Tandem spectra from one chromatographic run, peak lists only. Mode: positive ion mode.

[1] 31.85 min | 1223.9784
1223.9875 100
1210.0195 8
1206.6711 17
1205.7499 22
1191.9995 13
1181.6398 8
1171.0668 14
1139.3486 22
1136.6714 9
1125.6005 13
1124.4888 10
1120.0237 6
1104.1051 16
1080.7881 12
1018.2615 9
1001.7325 11
980.6180 15
941.2843 13
939.5453 6
917.4998 7
916.5114 11
893.6212 13
863.8917 14
828.6459 19
823.3740 12
550.5375 14
439.4310 12
236.1144 11

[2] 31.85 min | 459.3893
403.1999 12
401.2402 7
400.9953 3
366.2305 2
347.1389 6
333.1555 2
316.8979 3
311.1264 2
293.8112 2
291.3291 2
175.0262 100
173.0300 4
158.0000 18
142.0752 2
135.1550 2
134.9846 7
134.0003 24
132.0053 4
122.1529 2
116.9739 7

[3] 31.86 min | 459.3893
450.7794 17
442.3311 26
441.3969 64
431.8496 16
417.2533 6
413.2754 9
403.9541 5
403.2502 77
401.1559 100
400.1926 29
399.2184 39
395.3683 9
387.3138 5
385.4019 10
371.2326 8
361.1267 10
359.3939 9
346.9603 5
341.1582 10
339.3576 9
322.9571 5
321.2573 9
267.1315 7
193.0467 13
175.0526 77
174.0435 7
158.0806 11
134.0655 6

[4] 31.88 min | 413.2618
404.8666 6
396.2457 12
395.3322 28
394.3007 9
393.2682 4
369.2685 3
354.3861 3
353.2788 6
343.0722 5
325.1956 5
313.1371 9
301.1490 100
273.1283 5
265.0731 4
253.0887 4
223.0154 3
207.1915 3
184.1334 4
171.0662 7

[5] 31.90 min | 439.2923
430.9253 7
423.2185 5
422.3688 30
421.2923 100
411.2916 8
407.1543 12
403.2604 9
395.2881 10
394.4364 7
393.2664 8
385.3729 7
383.3420 9
381.2218 11
379.3179 20
359.1912 6
353.1966 6
351.4362 6
341.3867 10
327.0529 16
324.9404 22
323.1609 8
317.0358 5
267.2473 10
255.2881 6
233.2103 5
219.2062 9
213.1521 6
201.0929 6

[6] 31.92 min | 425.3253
425.3266 17
408.3045 18
407.2949 42
393.2161 4
384.1801 100
383.1729 6
381.2097 3
379.4384 3
369.2124 19
368.2201 3
367.2174 7
366.3512 7
365.1768 13
361.2055 3
345.3354 4
343.2274 4
341.2916 3
337.2472 5
324.2625 3
323.2380 4
315.2535 4
313.2229 3
299.2707 5
283.2802 3
275.2258 3
235.1240 3
215.2331 4
169.0673 3

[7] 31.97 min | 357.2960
339.2373 2
326.9803 2
326.8494 33
319.9997 2
317.8556 4
316.8542 100
305.9971 2
298.8436 5
287.0027 6
279.9507 2
277.3111 2
276.8130 6
267.9644 33
265.9365 3
260.2336 2
237.9175 7
227.9225 28
222.2280 1
209.9133 3
168.0928 1
133.0483 3
121.1176 1
120.1245 1
115.0376 44
108.0978 2

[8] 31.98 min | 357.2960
340.1592 16
339.2406 39
329.3420 4
324.9789 4
321.2558 10
314.2505 7
313.1903 5
311.2259 3
308.1640 4
300.1688 3
299.1245 2
297.8877 5
297.2191 9
292.1089 3
281.2460 3
273.1919 2
269.9580 3
269.0712 9
245.2052 100
222.8699 2
213.2183 3
206.1404 3
204.9231 3
196.8713 2
175.2150 3
149.0280 3
133.0335 12
115.1052 18

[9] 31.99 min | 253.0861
239.9158 13
235.2003 7
235.1636 7
235.1247 3
229.9207 45
217.1922 6
211.1425 5
211.0286 14
207.2084 4
197.1279 4
197.1136 3
196.1677 6
195.0336 40
193.0000 18
168.9818 100
150.9537 12
147.1164 3
132.9615 18
126.9354 12
123.1153 9
123.0791 4
121.0994 5
116.9666 36
109.1001 7
108.9253 39
98.9829 4
97.1004 4
95.0843 8

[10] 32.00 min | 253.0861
236.2104 5
235.1411 100
225.1576 13
221.1949 2
217.1815 22
210.9820 69
209.0860 3
207.1708 10
205.0564 2
197.0864 4
195.7866 2
194.9684 92
193.0601 55
179.9317 2
179.2144 2
177.0249 9
175.0289 9
172.9824 2
171.1534 2
169.0073 4
165.0654 4
163.1354 4
161.1784 3
153.1044 6
149.1021 3
141.1016 7
139.1352 4
137.1285 4

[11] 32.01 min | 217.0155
217.0151 100
199.1462 1
199.0940 1
187.0007 2
177.0061 5
175.9827 2
175.1449 1
175.1109 1
174.9693 1
173.0786 11
161.1307 1
158.9948 1
158.0109 2
157.0951 4
155.0682 18
147.1147 1
138.9908 2
133.0983 1
120.9800 1
119.0839 1
115.0484 1
114.0899 3
111.0426 5
98.9741 1

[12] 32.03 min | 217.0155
200.2334 11
199.1238 57
175.9424 21
175.1129 25
173.0230 59
159.1454 5
158.0995 19
157.0518 100
155.1041 24
147.1732 5
131.0804 2
130.0803 5
129.1602 2
121.0223 3
99.0381 2
70.0289 2

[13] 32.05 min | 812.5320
796.5964 1
795.9375 6
794.5266 10
778.5660 2
770.4476 2
769.5610 2
761.3069 4
753.5055 13
752.5649 9
725.5358 100
714.5591 53
682.6569 1
671.4382 2
663.3562 2
645.6943 4
642.6141 2
627.5088 48
613.5191 2
605.5632 71
548.4639 3
530.2589 2
528.2932 7
521.4280 1
474.1504 3
454.1786 7
452.4772 2
207.9114 55
184.1397 4

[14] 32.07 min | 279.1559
262.1866 10
261.2607 75
251.0507 5
238.0974 5
233.1686 9
223.1370 1
221.1042 2
220.1177 1
219.1799 3
214.0933 2
205.0256 100
199.1834 2
191.2140 4
189.2141 1
181.1403 6
169.1307 3
167.0305 31
162.0964 2
155.0725 3
149.0062 35
125.0574 3
121.0880 2
110.9332 1
83.1173 2

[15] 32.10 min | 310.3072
293.2253 100
292.2467 14
275.2518 65
274.1635 3
273.1850 2
269.1071 2
268.1866 3
265.0811 2
251.0159 2
250.1536 3
246.0975 2
237.9273 2
233.1667 2
226.1486 4
223.2073 2
222.0621 4
219.2670 4
212.1380 4
209.1801 3
208.1378 4
205.1541 3
198.2057 6
163.0871 3
156.1596 2
155.1987 2
139.0425 2
121.0748 2
95.1298 2

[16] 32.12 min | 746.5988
729.6309 10
728.5474 18
727.8860 2
724.3770 2
714.3914 2
703.6477 2
702.3566 1
688.5123 3
662.4838 1
661.5374 2
649.6772 2
640.9827 1
623.4346 2
605.5535 35
561.6249 3
547.4633 5
506.3204 1
504.3805 3
503.3220 3
463.2050 5
400.3169 1
339.3407 2
321.2850 2
314.1957 2
194.0888 1
193.1202 2
185.0312 1
183.9947 100

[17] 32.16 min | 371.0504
363.0141 1
362.3480 2
355.0373 41
354.3736 5
353.1046 25
352.2991 3
338.3610 1
328.9646 50
328.3515 4
313.2156 3
311.0842 7
309.2326 2
301.0619 1
294.9695 5
288.3140 1
269.0504 3
268.2906 4
259.1298 100
241.0446 27
239.0872 1
227.1661 1
223.1950 1
203.0002 2
194.9733 10
161.0191 1
146.9934 20
128.9455 19
110.9553 3

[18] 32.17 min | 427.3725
409.3774 20
385.2853 10
367.2733 5
343.2636 3
329.2381 3
325.2545 3
324.3194 3
245.0797 4
231.2082 3
229.1917 6
215.1772 5
189.1612 3
175.1475 4
164.9191 3
163.1455 3
161.1308 6
149.1302 7
147.0624 3
137.1304 4
135.1159 3
133.0992 3
129.0531 40
123.1150 4
121.0997 3
111.0427 100
109.0998 9
101.0586 59
95.0843 7

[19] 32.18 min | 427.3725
410.3849 3
409.3992 26
386.3215 1
385.2560 3
383.2134 2
369.2778 2
367.3967 3
315.2358 2
287.1805 31
269.1712 100
251.1033 2
233.2037 1
217.0469 1
185.1558 2
147.1024 1
141.0776 3
129.0016 13
111.0408 4

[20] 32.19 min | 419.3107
401.3365 11
347.6655 5
336.0462 5
317.0280 5
149.0213 100
135.0797 10
127.1714 6
123.0809 6
117.0681 11
98.9464 6

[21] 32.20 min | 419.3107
402.2819 13
401.3045 42
398.7720 3
388.3355 2
383.2753 6
377.7750 2
376.8553 2
363.1933 4
361.2767 5
360.1123 2
359.1329 10
348.2687 2
334.9756 4
303.2962 2
301.2680 2
297.1646 3
293.1089 43
279.1188 3
275.0828 100
273.7232 2
268.1565 2
265.2606 9
221.1089 2
195.1192 4
167.0865 2
148.9802 13
127.1340 43
71.0280 4

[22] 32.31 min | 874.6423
866.1498 2
857.4940 4
856.5281 17
853.2932 2
843.2839 1
842.5513 1
838.3025 5
830.5411 3
816.3623 2
815.5021 4
814.6116 6
796.2676 2
789.3973 7
787.6036 30
786.8977 5
785.5332 2
754.4969 5
728.5502 2
718.5979 1
710.5474 1
689.7581 100
688.8677 7
645.4100 2
637.3967 2
592.3818 2
590.1268 4
561.9467 2
538.2524 1

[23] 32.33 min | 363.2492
322.8483 46
308.8166 6
307.1012 7
271.9585 8
240.0899 6
157.0992 8
149.0213 100
133.0430 5
132.9525 5
123.1160 6
123.0789 8
109.0999 11
95.0843 8

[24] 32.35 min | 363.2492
347.2695 1
346.2358 9
345.3050 20
327.2499 4
321.9278 1
321.0865 3
319.2619 2
317.1917 5
307.0522 2
305.0198 3
303.0919 5
300.0827 2
281.0653 2
277.3220 1
265.0902 24
262.9858 1
247.0762 100
243.0284 2
220.0544 1
219.1806 3
209.1595 1
207.0427 1
195.2041 3
181.0599 2
177.1710 2
149.0068 28
123.1591 1
99.1188 26

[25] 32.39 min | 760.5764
743.6353 54
742.6202 8
730.1213 2
728.2767 2
704.3359 3
702.5802 1
676.2236 2
675.3264 3
619.7052 1
617.5427 17
606.6964 4
575.5613 9
547.3959 2
505.1405 4
504.2904 2
503.2838 2
496.3857 1
485.3642 3
431.1360 3
430.1180 2
417.4163 2
397.3219 1
355.1662 2
283.1236 5
282.0650 2
281.0620 3
185.0630 1
184.0043 100

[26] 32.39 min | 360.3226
360.3232 100
330.8462 3
320.8504 9
319.8536 1
271.9597 1
269.9620 2
268.2964 2
256.2599 1
240.2662 1
229.9200 1
122.0950 63
119.0841 5
109.0998 1
105.0687 34
95.0844 1
91.0532 1

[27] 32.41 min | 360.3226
343.1960 23
342.2354 15
325.0641 3
324.2265 6
319.0150 3
315.2929 2
314.1423 4
304.9106 2
304.2000 2
302.2455 1
301.2750 5
300.3681 4
299.2856 2
286.3193 3
278.0099 1
275.0868 2
269.1607 1
268.2728 8
262.2558 1
248.0645 1
240.2209 8
227.2762 2
225.0715 1
218.0129 2
191.2227 1
122.0394 100
118.9970 2
105.0408 47

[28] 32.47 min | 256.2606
239.1926 100
238.2620 83
221.1318 62
220.1530 10
215.0209 5
213.1635 5
211.1237 5
210.0546 2
203.1639 27
202.1651 2
200.0792 5
197.1045 11
196.1517 20
185.1569 10
183.0652 3
169.1054 7
164.2003 2
163.1050 5
156.0355 3
139.1271 2
137.0101 10
132.9910 1
125.0990 8
123.0902 8
121.0295 4
117.0491 2
100.0833 2

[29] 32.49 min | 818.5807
801.6237 24
800.6436 67
782.5145 5
775.5234 12
760.6547 6
759.6322 8
758.5988 5
755.4462 3
733.7128 11
732.8595 8
731.5780 18
716.3922 4
702.9331 4
699.6023 3
688.6296 3
672.8804 5
660.4542 3
635.3711 6
633.5449 100
613.5800 7
582.8432 4
577.2993 8
573.4897 3
516.3589 5
489.4465 3
482.3117 9
392.2807 4
184.1221 9

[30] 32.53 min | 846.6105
836.7172 3
829.5006 8
828.5935 37
813.7324 2
811.6300 2
810.7570 4
803.2078 5
802.0970 3
790.5400 6
788.5994 9
787.6647 8
786.2998 2
772.7220 3
761.7838 7
760.7382 2
759.5880 7
746.4370 3
745.4741 2
724.4354 4
693.6255 2
679.6315 2
661.7474 100
648.6566 3
635.5673 2
600.3201 3
562.2719 4
520.3043 2
475.3365 6

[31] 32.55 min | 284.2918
267.1413 66
266.2308 100
262.7415 3
254.9112 5
254.2009 7
249.1787 11
242.1481 10
240.0417 4
239.1182 15
235.1326 4
225.9934 3
224.1720 32
221.1148 6
220.2764 9
214.0812 12
206.9466 4
198.1605 23
180.1876 9
171.1080 6
167.0681 6
164.1712 6
153.0378 6
152.1529 4
151.1556 3
122.0113 4
116.1105 3
97.9083 4
97.0947 4

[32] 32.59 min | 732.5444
723.3857 5
715.4491 39
714.5579 17
705.2688 3
700.5536 4
695.5104 2
690.3607 3
676.4702 6
675.2439 2
674.4290 7
672.3022 3
659.4946 5
648.5603 2
647.7341 4
634.6000 3
616.7014 2
602.3701 3
547.3551 7
496.4429 2
494.2830 25
397.3483 3
394.4507 2
393.4275 5
392.4117 2
369.3922 3
341.1933 3
283.1554 2
184.0778 100

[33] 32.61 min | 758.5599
741.4670 12
740.5856 21
730.6079 3
723.5861 5
714.0575 6
703.4471 6
702.4961 7
700.5988 4
699.4061 3
698.3621 4
696.7048 6
674.1110 7
673.2700 4
617.6719 5
605.0910 4
575.4587 4
573.6147 4
504.1396 11
503.0855 52
430.0431 6
429.1048 23
420.3906 3
392.4274 3
355.2064 11
341.0848 8
282.0159 6
281.0315 46
183.9924 100

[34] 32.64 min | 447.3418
433.0368 4
431.2020 18
430.2872 25
429.3893 100
417.2495 6
412.3961 4
409.3943 7
405.0515 4
402.8083 5
391.1852 7
389.3644 14
387.3318 40
384.7071 4
375.2932 7
363.3610 8
362.1061 6
349.3185 7
335.9157 4
335.2826 17
319.2796 4
307.1386 29
293.2189 4
289.0236 44
279.0568 9
259.3065 7
249.2870 4
183.1593 4
141.1668 29

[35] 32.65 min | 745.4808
745.4722 4
604.5340 1
463.2136 1
295.1450 1
219.1712 75
207.1138 1
193.0984 16
185.0747 7
184.0708 100
167.0837 1
163.1096 7
124.9982 1
117.0684 13
104.1057 1

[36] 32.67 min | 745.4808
728.4637 24
727.8148 10
726.5117 2
672.2754 12
625.3252 1
623.3653 1
616.1747 3
604.6385 3
560.1827 2
504.2496 2
503.3074 2
399.2349 2
219.0781 100
203.0802 5
183.9752 8

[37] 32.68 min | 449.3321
441.0022 6
436.9705 4
433.1416 10
432.3757 25
431.3355 100
429.4397 4
427.1886 9
421.4276 7
417.9604 7
407.0988 12
406.0756 5
393.1061 30
391.2493 6
389.3884 25
388.7152 5
375.2997 4
367.0986 4
364.8730 9
351.3869 6
337.3013 13
329.2938 10
309.1324 6
305.3634 6
293.1529 7
291.2599 8
242.9314 6
205.1078 5
154.9964 4

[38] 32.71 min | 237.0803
237.0804 7
227.9227 1
195.0335 100
152.9872 3
134.9769 10
116.9666 79

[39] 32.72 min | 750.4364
750.4363 98
588.3332 4
532.2708 50
370.1693 41
326.1071 2
314.1071 100
241.1533 21
219.1714 66
203.1407 1
186.0756 1
185.0913 20
185.0747 4
184.0710 27
164.0048 1
163.1096 3
152.0048 49
124.9985 1

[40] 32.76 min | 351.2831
334.1446 11
333.2790 100
323.3215 6
322.1375 5
319.1902 4
315.3019 22
309.2282 15
305.2655 5
293.0940 24
291.0386 17
285.3530 4
281.1591 4
277.1627 5
275.3148 4
273.1491 3
269.2421 5
267.2556 3
265.8533 4
249.2441 3
238.1765 3
235.0084 6
224.2004 5
223.1732 4
205.2121 10
197.1607 5
195.1456 3
186.0216 4
127.1365 3

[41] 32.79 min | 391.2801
373.2950 1
289.1090 2
279.1058 100
278.2913 2
261.0670 93
251.0979 2
233.0426 2
166.9629 17
148.9591 82
113.1415 47

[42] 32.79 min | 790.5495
751.4170 5
690.9181 4
626.4256 4
605.5500 5
572.2130 16
425.1809 4
354.0467 4
289.3620 4
256.9712 4
217.8339 4
185.0758 6
184.0707 100
97.8835 4

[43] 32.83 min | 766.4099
766.4099 100
707.4861 11
668.4623 10
621.7462 3
590.0648 3
583.4313 8
561.4116 2
560.2086 3
363.0536 3
333.6848 3
327.1971 3
316.1943 3
291.2294 4
265.1611 2
235.2791 3
212.9525 3
184.0709 85
146.9796 16
133.0844 11
120.8721 2
118.0230 3
112.0138 3
97.0630 3

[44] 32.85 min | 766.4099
756.9810 9
749.6299 77
748.7067 20
738.8323 5
723.5853 7
721.9581 11
708.4100 7
707.5222 100
703.5112 5
692.6193 5
684.4717 6
681.6625 10
681.0168 8
668.5865 23
665.1307 5
660.3782 7
651.7141 6
645.0485 5
626.5642 7
625.4736 13
599.4900 6
583.4286 9
548.3737 39
524.3337 6
510.4677 6
455.3526 5
445.4335 5
184.0581 13

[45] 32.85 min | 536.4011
536.4001 100
415.0312 5
359.0232 2
344.9722 4
341.0139 2
326.9613 2
299.0579 13
281.0476 12
240.0962 20
239.0912 1
225.0400 1
223.0613 1
221.0812 2
184.0708 24
181.0237 15
167.0532 2
166.0608 1
149.0429 9
147.0637 1
124.9983 8
104.1058 51
97.1000 1

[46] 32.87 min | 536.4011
528.6724 2
527.9639 2
520.1124 14
519.0803 100
504.2697 4
503.1510 35
501.4576 2
500.4354 1
478.3930 2
477.3969 2
451.1053 1
436.8320 1
416.2957 2
395.4045 1
382.4215 1
282.1313 1
281.0253 17
240.1469 9
206.9925 1
184.0935 2
181.0249 5

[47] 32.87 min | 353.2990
353.2995 100
330.9155 2
324.7710 1
324.0948 1
317.3136 1
283.1572 1
282.1617 1
271.2006 1
246.9034 1
229.9177 1
191.1776 1
174.8582 1
164.9180 1
163.1462 1
151.1459 2
149.1304 2
137.1314 2
135.1149 1
134.0335 1
123.1153 4
121.0990 2
116.9669 2
111.1155 3
109.0999 7
100.0745 1
97.0999 3
95.0846 5
93.1143 1

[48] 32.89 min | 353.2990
347.1902 5
346.0905 12
336.2332 17
335.2693 100
321.0983 10
317.2420 44
308.9583 7
293.1082 68
291.3412 9
287.2255 5
279.1701 5
269.1927 16
265.1107 9
264.0312 12
251.2661 8
239.2515 8
219.1905 6
211.1472 10
207.1023 22
203.1057 30
175.0989 7
156.1724 27
155.1186 10
151.0901 8
139.1750 5
137.0455 7
123.1388 5
111.0926 6

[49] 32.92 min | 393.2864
393.2891 27
339.0046 3
337.0197 12
335.8973 3
335.2755 3
317.1150 3
281.1569 3
228.0775 3
219.1717 7
217.0146 5
185.1565 3
182.8630 3
168.0354 9
167.0315 5
155.0084 11
151.0262 44
150.0247 96
149.0214 100
140.9050 3
136.0795 3
127.0386 3
123.1150 4
119.0325 2
109.0994 3
104.0659 3

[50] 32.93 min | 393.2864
376.2804 4
375.2631 17
357.1599 1
337.0891 4
333.1870 3
331.3920 1
319.1337 1
295.1420 1
281.1205 100
280.1083 75
279.1013 15
263.1505 21
262.1664 22
261.2116 5
177.8173 1
169.0266 11
167.9721 15
166.9900 10
154.9790 2
151.0625 34
149.9684 58
148.9680 56
114.0763 20
113.0415 22

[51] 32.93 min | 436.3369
436.3425 83
383.7613 3
241.7441 2
227.2840 3
212.9446 12
210.9476 16
184.0713 8
149.0215 12
130.0800 3
124.9980 5
105.0686 6
100.9871 3
98.9831 100
96.9787 2

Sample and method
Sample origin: Homo sapiens
MS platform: LTQ Orbitrap Velos
Study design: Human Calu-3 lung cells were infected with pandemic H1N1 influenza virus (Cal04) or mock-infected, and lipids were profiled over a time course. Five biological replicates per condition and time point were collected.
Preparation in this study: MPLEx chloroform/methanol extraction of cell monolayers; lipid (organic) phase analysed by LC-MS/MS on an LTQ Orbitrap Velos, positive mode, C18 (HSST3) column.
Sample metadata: strain: Calu-3; extract: MPLEx chloroform/methanol, organic phase (lipids); material: cultured lung cells, lipid extract; method: lipidomics LC-MS/MS, positive mode, C18 column, LTQ Orbitrap Velos; treatment: mock infection; time: 48 h
Title: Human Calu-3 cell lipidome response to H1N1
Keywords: omics, lipidomics, H7N9
Repository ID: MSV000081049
